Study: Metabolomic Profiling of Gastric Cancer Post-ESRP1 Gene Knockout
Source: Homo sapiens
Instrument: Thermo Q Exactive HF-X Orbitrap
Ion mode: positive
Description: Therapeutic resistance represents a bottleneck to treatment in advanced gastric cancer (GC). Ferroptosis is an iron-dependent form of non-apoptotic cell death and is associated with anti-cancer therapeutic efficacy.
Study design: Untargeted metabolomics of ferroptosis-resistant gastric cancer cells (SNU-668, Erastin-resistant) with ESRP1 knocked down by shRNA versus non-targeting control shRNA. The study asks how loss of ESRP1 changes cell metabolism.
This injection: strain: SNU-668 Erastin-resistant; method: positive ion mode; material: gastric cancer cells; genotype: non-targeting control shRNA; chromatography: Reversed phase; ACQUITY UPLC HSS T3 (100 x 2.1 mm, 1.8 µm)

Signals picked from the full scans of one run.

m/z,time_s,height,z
173.078,433,4.5e6,-
144.175,433,1.6e6,-
102.135,433,1.1e6,-
102.132,434,3.2e6,-
536.164,434,1.3e6,-
317.193,434,1.1e6,-
477.322,434,9.7e5,-
179.104,434,7.5e5,-
112.896,434,1.2e7,-
282.272,434,4.1e6,-
280.162,435,8.0e5,-
502.378,435,7.8e5,-
96.922,435,1.3e7,-
79.990,435,2.7e6,-
122.097,435,2.1e6,-
84.067,435,1.5e6,-
266.243,435,1.1e6,-
299.175,435,1.1e6,-
128.143,436,5.5e6,-
748.526,436,9.2e5,-
379.191,436,8.4e5,-
377.193,436,1.2e7,-
102.147,436,3.2e6,-
376.239,436,9.2e5,-
581.398,436,8.6e5,-
189.052,436,7.9e5,-
107.967,437,9.3e6,-
363.224,437,3.8e6,-
74.097,437,2.6e6,-
282.368,437,1.2e6,-
361.193,437,8.9e5,-
102.124,437,2.8e6,-
349.183,437,2.2e6,-
80.050,438,1.3e7,-
419.294,438,1.1e6,-
610.183,438,1.1e6,-
114.066,438,1.0e6,-
481.261,438,9.3e5,-
191.928,438,8.7e5,-
329.193,438,7.6e5,-
453.208,438,1.1e6,-
171.099,438,8.6e5,-
379.281,438,7.8e5,-
192.944,438,7.5e5,-
156.039,438,8.6e5,-
593.386,439,4.1e6,-
417.245,439,2.2e6,-
429.239,439,1.9e6,-
250.903,439,1.3e6,-
342.225,439,1.2e6,-
282.194,439,1.1e6,-
167.922,439,7.9e5,-
738.503,439,7.8e5,-
107.967,439,1.0e7,-
241.114,439,3.4e6,-
449.186,439,1.0e6,-
255.237,439,8.8e5,-
175.954,439,8.6e5,-
103.134,439,8.6e5,-
716.521,439,8.3e5,-
89.110,439,8.2e5,-
522.355,439,8.0e5,-
362.209,439,7.8e5,-
742.535,440,9.9e5,-
268.874,440,8.2e5,-
273.167,440,3.5e6,-
441.298,440,8.7e5,-
85.085,441,1.1e7,-
641.512,441,1.9e6,1
331.208,441,1.6e6,-
523.291,441,1.1e6,-
267.256,441,1.1e6,-
239.225,441,1.2e7,1
225.209,441,8.4e6,-
89.116,441,6.3e6,-
359.203,441,3.4e6,-
266.877,441,1.8e6,-
657.484,441,1.5e6,-
102.133,441,1.4e6,-
282.850,441,1.3e6,-
242.925,441,9.0e5,-
384.791,441,7.8e5,-
181.899,442,3.1e6,-
102.146,442,2.9e6,-
387.234,442,1.1e6,-
772.522,442,9.2e5,-
251.161,442,8.1e5,-
123.941,442,6.5e6,-
494.280,442,2.6e6,-
261.130,442,1.8e6,-
259.151,442,1.7e6,-
198.862,442,1.4e6,-
495.276,442,1.0e6,-
383.276,442,9.3e5,-
216.923,442,9.0e5,-
320.155,442,8.8e5,-
90.977,443,7.2e6,-
701.408,443,2.6e6,1
297.816,443,2.3e6,-
724.527,443,2.2e6,-
746.508,443,2.2e6,-
223.884,443,1.7e6,-
232.896,443,1.5e6,-
206.894,443,1.0e6,-
282.370,443,9.7e5,-
398.767,443,9.4e5,-
382.793,443,8.9e5,-
157.083,443,8.5e5,-
158.964,443,8.3e5,-
764.572,443,1.0e7,1
663.453,443,1.0e7,1
685.435,443,6.8e6,1
750.558,443,5.7e6,1
275.119,443,5.7e6,1
105.043,443,4.4e6,-
764.535,443,2.7e6,1
122.925,443,2.4e6,-
400.764,443,1.1e6,-
768.490,443,1.1e6,-
208.891,443,1.0e6,-
342.806,443,9.6e5,-
535.261,443,8.6e5,-
387.722,443,8.2e5,-
464.641,443,7.4e5,-
227.206,444,2.9e6,-
449.183,444,9.9e5,-
453.208,444,9.2e5,-
489.663,444,8.5e5,-
465.349,444,8.2e5,-
82.945,444,7.9e6,-
165.925,444,2.2e6,-
211.193,444,2.0e6,-
106.951,444,1.9e6,-
357.772,444,1.5e6,-
106.086,444,1.5e6,-
148.097,444,1.4e6,-
281.842,444,1.2e6,-
225.881,444,1.2e6,-
433.701,444,9.8e5,-
274.791,444,9.4e5,-
249.886,444,9.4e5,-
415.730,444,7.8e5,-
308.861,444,7.6e5,-
315.787,445,2.4e6,-
183.896,445,1.2e6,-
208.918,445,1.2e6,-
283.839,445,1.2e6,-
355.774,445,1.1e6,-
346.727,445,1.0e6,-
136.062,445,9.3e5,-
445.681,445,9.0e5,-
79.990,445,3.4e6,-
130.086,445,2.0e6,-
214.836,445,1.8e6,-
317.114,445,1.7e6,-
222.868,445,1.6e6,-
324.835,445,1.4e6,-
196.865,445,1.4e6,-
257.829,445,1.4e6,-
505.637,445,1.0e6,-
290.765,445,9.5e5,-
523.292,445,8.7e5,-
255.832,445,2.0e6,-
313.790,445,2.0e6,-
331.761,445,1.6e6,-
116.891,445,1.5e6,-
271.805,445,1.0e6,-
409.183,445,1.0e6,-
362.701,445,8.3e5,-
139.915,446,7.5e6,-
299.813,446,2.8e6,-
241.855,446,1.8e6,-
129.102,446,1.8e6,-
286.771,446,1.7e6,-
172.851,446,1.1e6,-
326.832,446,1.1e6,-
248.870,446,1.0e6,-
332.750,446,9.1e5,-
240.839,446,9.1e5,-
317.784,446,9.0e5,-
507.634,446,7.8e5,-
114.893,446,7.9e6,-
98.919,446,7.3e6,-
88.076,446,5.5e6,-
239.858,446,2.6e6,-
431.704,446,1.7e6,-
373.745,446,1.5e6,-
340.809,446,1.4e6,-
272.794,446,1.4e6,-
138.906,446,1.3e6,-
238.841,446,1.2e6,-
301.810,446,1.2e6,-
199.870,446,1.1e6,-
224.865,446,1.0e6,-
420.659,446,9.6e5,-
154.880,446,9.5e5,-
100.917,446,8.6e5,-
429.707,446,8.5e5,-
458.723,446,7.8e5,-
216.833,446,7.6e5,-
150.112,447,4.0e6,-
447.677,447,1.7e6,-
170.854,447,1.7e6,-
267.185,447,1.7e6,-
212.839,447,1.6e6,-
794.566,447,1.6e6,-
330.753,447,1.4e6,-
389.719,447,1.4e6,-
306.739,447,1.4e6,-
261.110,447,1.4e6,-
371.749,447,1.3e6,-
270.797,447,1.2e6,-
406.682,447,1.1e6,-
302.745,447,1.1e6,-
404.685,447,1.1e6,-
375.743,447,1.1e6,-
453.342,447,7.9e5,-
491.660,447,7.9e5,-
358.780,447,7.9e5,-
319.151,447,4.6e6,-
288.768,447,1.7e6,-
197.873,447,1.7e6,-
283.151,447,1.6e6,-
304.742,447,1.5e6,-
230.810,447,1.4e6,-
329.764,447,1.3e6,-
227.175,447,1.3e6,-
228.813,447,1.0e6,-
422.656,447,9.4e5,-
246.784,447,7.4e5,-
141.113,448,5.7e6,-
74.061,448,2.3e6,-
156.138,448,2.1e6,-
141.913,448,1.5e6,-
268.263,448,1.2e6,-
296.258,448,9.8e5,-
113.108,448,8.4e6,-
247.242,448,8.1e6,1
88.076,448,6.7e6,-
563.550,448,5.9e6,1
198.185,448,3.5e6,-
134.071,448,3.5e6,-
561.534,448,2.9e6,-
132.102,448,2.4e6,-
240.232,448,1.8e6,-
149.132,448,1.6e6,-
135.117,448,1.5e6,-
293.283,448,1.5e6,-
163.148,448,1.3e6,-
161.096,448,1.1e6,-
110.020,448,1.0e6,-
158.154,448,9.6e5,-
591.581,448,9.4e5,-
199.169,448,9.0e5,-
70.570,448,7.8e5,-
254.247,449,9.2e6,1
245.226,449,5.6e6,1
338.341,449,4.5e6,1
228.232,449,3.4e6,-
772.584,449,3.4e6,1
226.216,449,3.3e6,-
184.169,449,3.1e6,-
170.154,449,2.7e6,-
212.201,449,2.6e6,-
100.076,449,2.6e6,-
107.086,449,1.5e6,-
312.326,449,1.4e6,-
177.164,449,1.3e6,-
125.096,449,1.2e6,-
70.569,449,1.2e6,-
111.081,449,1.2e6,-
391.229,449,1.1e6,-
200.201,449,9.5e5,-
89.071,449,8.1e5,-
308.294,449,7.9e5,-
455.320,449,3.8e6,-
419.314,449,1.0e6,-
79.055,449,9.3e5,-
98.985,449,8.2e5,-
103.112,450,8.0e6,-
83.086,450,6.5e6,-
83.061,450,3.9e6,-
85.102,450,3.4e6,-
398.281,450,2.7e6,-
716.557,450,1.0e6,-
111.020,450,9.4e5,-
83.038,450,8.6e6,-
746.568,450,2.6e6,1
766.595,450,2.2e6,-
85.078,450,1.9e6,-
79.076,450,1.8e6,-
303.165,451,2.7e6,-
114.074,451,2.2e6,-
339.141,451,1.7e6,-
217.996,451,1.5e6,-
127.073,451,1.4e6,-
102.110,451,1.1e6,-
648.515,451,1.6e6,-
621.498,452,7.2e6,1
399.261,452,4.6e6,-
397.780,452,2.5e6,-
173.141,452,2.2e6,-
293.005,452,8.4e6,-
408.270,452,8.3e6,1
367.244,452,7.8e6,1
247.113,452,7.1e6,-
310.038,452,5.3e6,-
189.054,452,5.2e6,-
619.480,452,3.8e6,-
272.978,452,3.1e6,-
151.028,452,2.5e6,-
215.166,452,2.3e6,-
238.105,452,2.3e6,-
193.148,452,2.3e6,-
209.052,452,1.4e7,-
291.007,452,1.4e7,-
214.167,452,1.2e7,-
271.977,452,8.4e6,-
441.308,452,5.5e6,-
427.301,452,5.1e6,-
322.005,452,3.7e6,-
392.282,452,3.6e6,-
358.235,452,2.9e6,-
145.009,452,2.9e6,-
620.483,452,2.6e6,-
202.040,452,2.6e6,-
265.942,452,2.5e6,-
384.772,452,2.4e6,-
396.262,452,2.2e6,-
211.049,452,2.2e6,-
338.880,452,2.1e6,-
390.772,452,2.0e6,-
241.123,453,5.9e6,-
379.236,453,5.7e6,-
266.203,453,4.7e6,-
185.031,453,4.6e6,-
200.043,453,4.5e6,-
221.942,453,4.4e6,-
297.985,453,3.9e6,-
312.036,453,2.9e6,-
343.033,453,2.6e6,-
194.156,453,1.2e7,-
234.929,453,1.0e7,-
261.948,453,8.8e6,-
298.980,453,8.5e6,-
274.988,453,6.4e6,-
273.974,453,5.6e6,-
365.228,453,5.6e6,-
398.266,453,4.8e6,-
446.173,453,4.6e6,-
275.955,453,4.3e6,-
444.176,453,4.0e6,-
460.339,453,3.7e6,-
409.283,453,3.5e6,-
302.007,453,3.4e6,-
119.011,453,3.4e6,-
324.046,453,3.0e6,-
136.001,453,2.9e6,-
379.916,453,2.8e6,-
254.937,453,2.6e6,-
341.036,453,2.6e6,-
163.011,453,2.6e6,-
117.991,454,1.4e7,-
400.934,454,1.4e7,1
161.038,454,1.4e7,-
145.001,454,1.3e7,-
417.968,454,1.2e7,-
280.979,454,1.2e7,-
205.058,454,1.2e7,-
239.126,454,9.6e6,-
144.004,454,9.1e6,-
164.032,454,7.6e6,-
398.937,454,7.4e6,-
436.999,454,7.1e6,1
205.928,454,6.4e6,-
224.089,454,6.1e6,-
418.970,454,6.0e6,-
224.960,454,5.2e6,-
197.079,454,4.8e6,-
300.009,454,4.6e6,-
292.008,454,4.6e6,-
377.919,454,4.3e6,-
277.953,454,4.2e6,-
273.967,454,4.1e6,-
361.905,454,3.9e6,-
342.875,454,3.9e6,-
443.305,454,3.8e6,-
404.929,454,3.7e6,-
415.293,454,3.7e6,-
176.032,454,3.7e6,-
333.048,454,3.6e6,-
216.063,454,3.6e6,-
399.939,454,3.5e6,-
283.996,454,3.4e6,-
262.949,454,3.4e6,-
228.989,454,3.4e6,-
230.080,454,3.4e6,-
235.930,454,3.1e6,-
248.020,454,3.1e6,-
504.233,454,2.7e6,-
